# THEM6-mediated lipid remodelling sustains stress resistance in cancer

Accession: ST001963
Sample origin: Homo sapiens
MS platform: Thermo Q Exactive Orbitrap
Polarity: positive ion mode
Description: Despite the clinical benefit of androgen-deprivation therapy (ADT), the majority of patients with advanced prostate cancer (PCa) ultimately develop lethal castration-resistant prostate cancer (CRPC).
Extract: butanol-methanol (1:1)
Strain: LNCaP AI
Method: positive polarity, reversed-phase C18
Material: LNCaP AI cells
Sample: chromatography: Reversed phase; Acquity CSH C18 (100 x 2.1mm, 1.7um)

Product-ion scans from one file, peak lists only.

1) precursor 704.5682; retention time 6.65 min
m/z (Th)     Rel. Int.
184.074      1.00
185.077      0.06
186.078      0.04
86.097       0.02

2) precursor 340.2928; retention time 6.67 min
m/z (Th)     Rel. Int.
340.295      1.00
83.086       0.07
97.101       0.07
95.086       0.06
69.070       0.05
111.117      0.05
248.247      0.05
57.070       0.05
121.101      0.04
135.117      0.04
98.105       0.04
109.101      0.04
122.105      0.04
94.073       0.04
110.104      0.04
57.034       0.04
70.074       0.03
81.070       0.03

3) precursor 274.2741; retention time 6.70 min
m/z (Th)     Rel. Int.
274.274      1.00
256.264      0.01
212.272      0.01

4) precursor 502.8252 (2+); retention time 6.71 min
m/z (Th)     Rel. Int.
386.838      1.00
404.847      0.78
284.889      0.69
164.930      0.28
368.827      0.21
88.112       0.18
266.879      0.14
306.871      0.13
252.566      0.04
162.573      0.03
143.203      0.03
85.307       0.03
134.044      0.03

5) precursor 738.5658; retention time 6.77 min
m/z (Th)     Rel. Int.
184.074      1.00
59.050       0.05
86.097       0.02
320.081      0.02
258.076      0.01
366.769      0.01
65.037       0.01
324.365      0.01
69.982       0.01

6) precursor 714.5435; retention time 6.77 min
m/z (Th)     Rel. Int.
184.073      1.00
97.797       0.02
194.574      0.02
154.634      0.02
63.415       0.02
68.710       0.02
55.977       0.02
59.285       0.02

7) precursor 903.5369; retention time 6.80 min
m/z (Th)     Rel. Int.
577.520      1.00
897.512      0.06
229.920      0.06
343.751      0.06
756.930      0.06
109.101      0.05

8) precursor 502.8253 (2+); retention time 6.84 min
m/z (Th)     Rel. Int.
386.837      1.00
404.848      0.65
284.889      0.50
88.112       0.37
164.930      0.22
368.826      0.15
266.879      0.15
306.869      0.12
386.792      0.07
982.200      0.04
706.820      0.04
277.137      0.04
403.863      0.04
216.760      0.04
171.452      0.04
72.091       0.03
111.687      0.03

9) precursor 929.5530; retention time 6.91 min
m/z (Th)     Rel. Int.
603.534      1.00
217.102      0.09
81.070       0.09
126.932      0.08
224.175      0.08

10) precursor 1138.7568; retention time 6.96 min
m/z (Th)     Rel. Int.
563.229      1.00
731.415      0.68
619.294      0.56
675.355      0.53
729.284      0.32
219.175      0.15
787.473      0.15
843.542      0.15
785.346      0.09
370.237      0.08
791.461      0.08
396.490      0.08
277.123      0.08
254.890      0.08
160.969      0.07
108.011      0.07
118.890      0.07
97.860       0.07
646.651      0.07
146.980      0.06

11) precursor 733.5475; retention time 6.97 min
m/z (Th)     Rel. Int.
184.074      1.00
185.077      0.36
186.078      0.24
733.545      0.03
549.491      0.03
59.050       0.03
86.097       0.02
125.000      0.02
516.907      0.02
175.134      0.02
174.225      0.01
83.917       0.01

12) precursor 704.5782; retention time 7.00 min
m/z (Th)     Rel. Int.
184.074      1.00
86.097       0.02
185.077      0.02

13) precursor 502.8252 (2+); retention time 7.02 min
m/z (Th)     Rel. Int.
386.838      1.00
404.849      0.72
284.889      0.47
88.112       0.36
164.929      0.23
368.828      0.22
266.879      0.16
306.871      0.13
382.862      0.04
561.195      0.04
76.659       0.03
222.976      0.03
340.446      0.03
131.743      0.03
131.921      0.03
93.824       0.03
71.462       0.03
80.488       0.03

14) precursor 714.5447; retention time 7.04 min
m/z (Th)     Rel. Int.
184.074      1.00
91.375       0.04
714.537      0.03
607.957      0.02
137.354      0.02
192.412      0.02
73.634       0.01
73.813       0.01

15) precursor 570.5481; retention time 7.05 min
m/z (Th)     Rel. Int.
570.547      1.00
225.222      0.16
133.087      0.12
89.060       0.10
95.086       0.10
69.070       0.09
520.800      0.09
71.086       0.08
240.274      0.08
66.054       0.07
64.038       0.07
83.086       0.07
127.903      0.07
69.035       0.07

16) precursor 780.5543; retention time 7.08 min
m/z (Th)     Rel. Int.
184.074      1.00
86.097       0.02
780.551      0.01

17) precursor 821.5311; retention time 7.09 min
m/z (Th)     Rel. Int.
483.251      1.00
459.248      0.88
339.290      0.43
120.966      0.41
385.271      0.14
363.291      0.09
204.199      0.08
98.117       0.07

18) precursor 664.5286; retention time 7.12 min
m/z (Th)     Rel. Int.
184.074      1.00
664.527      0.03

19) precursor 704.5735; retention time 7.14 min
m/z (Th)     Rel. Int.
184.074      1.00
185.077      0.04
86.097       0.02

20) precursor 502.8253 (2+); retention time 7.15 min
m/z (Th)     Rel. Int.
386.837      1.00
404.848      0.84
284.890      0.60
88.112       0.39
164.930      0.31
368.825      0.22
266.878      0.21
306.870      0.17
91.368       0.09
207.869      0.04
338.945      0.04
251.222      0.04
107.069      0.04
86.375       0.03

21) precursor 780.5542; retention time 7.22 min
m/z (Th)     Rel. Int.
184.074      1.00
86.097       0.02
780.543      0.02

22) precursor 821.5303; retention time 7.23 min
m/z (Th)     Rel. Int.
483.249      1.00
339.290      0.82
459.249      0.71
120.966      0.21
340.293      0.20
363.293      0.13
184.073      0.13
558.654      0.12
488.109      0.12
134.876      0.10

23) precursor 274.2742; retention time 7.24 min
m/z (Th)     Rel. Int.
274.274      1.00
272.246      0.01

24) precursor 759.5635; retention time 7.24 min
m/z (Th)     Rel. Int.
184.074      1.00
185.077      0.38
186.078      0.22
427.447      0.04

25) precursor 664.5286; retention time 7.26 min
m/z (Th)     Rel. Int.
184.074      1.00
664.524      0.03

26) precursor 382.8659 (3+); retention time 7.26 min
m/z (Th)     Rel. Int.
284.889      1.00
164.930      0.63
266.879      0.41
262.907      0.16
244.896      0.08
142.948      0.05
346.843      0.05
364.851      0.04
91.375       0.03
382.867      0.02
250.189      0.01
163.687      0.01
82.046       0.01
165.249      0.01

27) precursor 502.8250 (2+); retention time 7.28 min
m/z (Th)     Rel. Int.
386.837      1.00
404.848      0.95
284.890      0.79
88.112       0.56
266.879      0.27
164.930      0.25
368.826      0.22
306.870      0.09
543.301      0.06
205.715      0.06
394.221      0.06
305.088      0.05
723.575      0.05
367.124      0.05
239.792      0.05
104.781      0.05
100.563      0.04
71.522       0.04
73.713       0.04
82.281       0.04
72.468       0.04

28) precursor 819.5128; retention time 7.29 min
m/z (Th)     Rel. Int.
819.513      1.00
463.220      0.09
316.773      0.05
624.129      0.05
382.270      0.05
172.971      0.05
272.156      0.05
370.744      0.04

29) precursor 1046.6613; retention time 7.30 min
m/z (Th)     Rel. Int.
1046.664     1.00
1011.655     0.04
409.274      0.04
580.048      0.04
460.969      0.04
318.926      0.04

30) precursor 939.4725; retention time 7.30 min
m/z (Th)     Rel. Int.
819.517      1.00
445.516      0.06
564.368      0.06
310.026      0.05
201.925      0.05

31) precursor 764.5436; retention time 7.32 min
m/z (Th)     Rel. Int.
195.003      1.00
184.074      0.17
570.546      0.15
764.541      0.11
592.533      0.05
296.135      0.03
181.102      0.03
222.937      0.03
81.070       0.03

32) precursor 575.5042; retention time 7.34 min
m/z (Th)     Rel. Int.
575.501      1.00
496.335      0.17
95.085       0.16
247.264      0.14
83.034       0.14
99.070       0.13
151.088      0.11

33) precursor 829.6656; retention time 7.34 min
m/z (Th)     Rel. Int.
88.112       1.00
184.074      0.10
675.296      0.08
743.155      0.07
524.487      0.07
704.968      0.06
453.971      0.05
57.985       0.04

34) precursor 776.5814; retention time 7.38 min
m/z (Th)     Rel. Int.
184.074      1.00
339.288      0.09
340.293      0.09
776.575      0.04
59.061       0.01
86.097       0.01
545.960      0.01

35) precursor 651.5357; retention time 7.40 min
m/z (Th)     Rel. Int.
651.535      1.00
95.085       0.17
131.086      0.14
71.086       0.14
91.055       0.12
318.791      0.11
286.003      0.10
81.070       0.10
79.054       0.09

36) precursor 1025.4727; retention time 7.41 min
m/z (Th)     Rel. Int.
905.512      1.00
286.992      0.63
141.088      0.09
521.225      0.09
157.059      0.09
197.876      0.08

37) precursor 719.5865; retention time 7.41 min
m/z (Th)     Rel. Int.
184.074      1.00
185.077      0.15
539.523      0.08
557.533      0.04
538.518      0.02
86.097       0.02
521.512      0.02

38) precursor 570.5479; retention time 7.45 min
m/z (Th)     Rel. Int.
570.546      1.00
133.086      0.27
89.060       0.19
532.021      0.18
221.090      0.18

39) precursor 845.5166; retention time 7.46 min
m/z (Th)     Rel. Int.
666.484      1.00
725.558      0.78
542.490      0.64
845.521      0.19
86.097       0.14
725.445      0.05
146.982      0.05
835.517      0.04
726.542      0.04
820.846      0.04
429.356      0.04
109.846      0.03
62.064       0.03
93.921       0.03

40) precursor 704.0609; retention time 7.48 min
m/z (Th)     Rel. Int.
184.073      1.00
185.077      0.05
86.097       0.02
